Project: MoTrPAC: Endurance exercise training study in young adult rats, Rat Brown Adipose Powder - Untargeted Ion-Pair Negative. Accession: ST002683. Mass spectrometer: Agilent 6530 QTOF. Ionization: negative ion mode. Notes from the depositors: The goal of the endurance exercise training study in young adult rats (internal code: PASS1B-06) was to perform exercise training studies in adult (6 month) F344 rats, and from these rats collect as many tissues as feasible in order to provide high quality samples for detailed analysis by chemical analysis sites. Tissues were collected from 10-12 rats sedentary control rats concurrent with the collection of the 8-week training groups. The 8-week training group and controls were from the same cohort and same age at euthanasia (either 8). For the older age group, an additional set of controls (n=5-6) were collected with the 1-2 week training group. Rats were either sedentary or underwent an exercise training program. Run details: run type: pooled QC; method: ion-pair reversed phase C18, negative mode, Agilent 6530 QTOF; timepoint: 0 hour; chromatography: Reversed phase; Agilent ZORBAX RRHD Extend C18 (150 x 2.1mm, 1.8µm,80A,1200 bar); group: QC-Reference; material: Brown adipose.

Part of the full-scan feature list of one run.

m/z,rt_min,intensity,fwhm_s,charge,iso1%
349.018,3.79,6.9e3,7,-,-
346.010,3.79,6.6e3,7,1,38
337.063,3.79,5.2e3,8,-,-
353.028,3.79,4.7e3,10,-,-
183.971,3.79,4.2e3,5,-,-
537.027,3.79,3.2e3,7,-,-
700.047,3.79,2.2e3,7,1,58
542.037,3.79,2.2e3,4,-,-
359.045,3.79,2.2e3,9,-,-
718.018,3.79,2.0e3,6,1,59
538.031,3.79,2.0e3,8,1,39
723.029,3.79,2.0e3,7,1,45
430.971,3.79,1.8e3,5,-,-
522.063,3.81,3.3e3,8,-,-
168.028,3.81,3.0e3,10,-,-
516.048,3.81,2.6e3,7,-,-
540.035,3.81,2.4e3,8,-,-
725.035,3.81,2.4e3,6,1,41
214.989,3.81,1.9e3,9,-,-
534.016,3.81,1.7e3,6,-,-
261.987,3.82,1.9e3,12,-,-
216.854,3.86,4.6e3,39,-,-
425.992,3.86,2.0e3,6,-,-
117.929,3.87,3.5e3,15,-,-
326.016,3.87,2.3e3,8,-,-
134.894,3.89,2.2e3,16,-,-
507.066,3.91,2.7e3,8,-,-
385.010,3.91,2.5e3,11,-,-
440.029,3.91,2.0e3,10,-,-
349.077,3.92,4.8e3,11,-,-
535.155,3.92,4.3e3,9,1,26
440.027,3.92,3.0e3,13,-,-
383.014,3.92,2.7e3,10,-,-
547.017,3.92,2.3e3,8,-,-
500.952,3.92,2.1e3,12,-,-
475.989,3.92,1.9e3,5,-,-
443.035,3.94,4.0e3,11,-,-
465.017,3.94,2.2e3,10,-,-
431.080,3.94,1.9e3,10,-,-
406.993,3.94,1.9e3,10,-,-
425.062,3.96,4.5e3,10,-,-
562.986,3.96,2.0e3,28,-,-
347.946,3.97,4.2e3,26,-,-
482.981,3.97,3.0e3,24,-,-
440.969,3.97,2.3e3,25,-,-
445.032,3.97,2.3e3,9,-,-
502.942,3.97,1.8e3,13,-,-
334.977,3.99,2.2e3,21,-,-
498.983,4.00,4.9e3,23,-,-
340.994,4.00,3.2e3,27,-,-
497.983,4.00,2.2e3,25,-,-
554.871,4.00,1.9e3,19,-,-
436.954,4.00,1.9e3,13,-,-
236.972,4.02,6.9e3,28,-,-
232.869,4.02,4.4e3,24,-,-
434.951,4.02,3.8e3,26,-,-
492.941,4.02,2.7e3,14,-,-
532.922,4.02,2.2e3,27,-,-
390.859,4.02,2.1e3,25,-,-
610.908,4.02,2.0e3,27,-,-
413.983,4.02,2.0e3,28,-,-
370.921,4.02,2.0e3,19,-,-
618.922,4.02,1.8e3,23,-,-
396.875,4.02,1.7e3,26,-,-
381.009,4.04,7.1e3,28,-,-
576.939,4.04,3.0e3,25,-,-
353.962,4.04,2.9e3,22,-,-
611.923,4.04,2.8e3,25,-,-
318.976,4.04,2.7e3,40,-,-
580.985,4.04,2.7e3,25,-,-
394.961,4.04,2.6e3,28,-,-
650.927,4.04,2.0e3,24,-,-
680.957,4.04,2.0e3,25,-,-
491.964,4.04,1.9e3,11,-,-
652.915,4.04,1.8e3,24,-,-
141.017,4.05,7.4e3,29,-,-
374.992,4.05,6.4e3,27,-,-
538.998,4.05,2.5e3,29,-,-
510.935,4.05,2.4e3,28,-,-
658.942,4.05,2.2e3,27,-,-
550.889,4.05,2.1e3,21,-,-
314.872,4.05,2.1e3,13,-,-
415.980,4.05,2.1e3,34,-,-
687.913,4.05,1.9e3,28,-,-
480.984,4.07,4.8e3,27,-,-
516.955,4.07,4.7e3,26,-,-
638.973,4.07,2.9e3,16,-,-
398.982,4.09,7.3e3,27,-,-
316.979,4.09,5.2e3,30,-,-
556.970,4.09,4.7e3,26,-,-
422.997,4.09,3.9e3,25,-,-
410.938,4.09,3.1e3,31,-,-
656.951,4.09,2.1e3,18,-,-
536.919,4.09,1.9e3,24,-,-
692.914,4.09,1.7e3,27,-,-
574.952,4.10,3.7e3,26,-,-
476.963,4.10,3.0e3,20,-,-
592.940,4.10,2.7e3,27,-,-
368.922,4.10,2.5e3,23,-,-
518.952,4.10,2.4e3,27,-,-
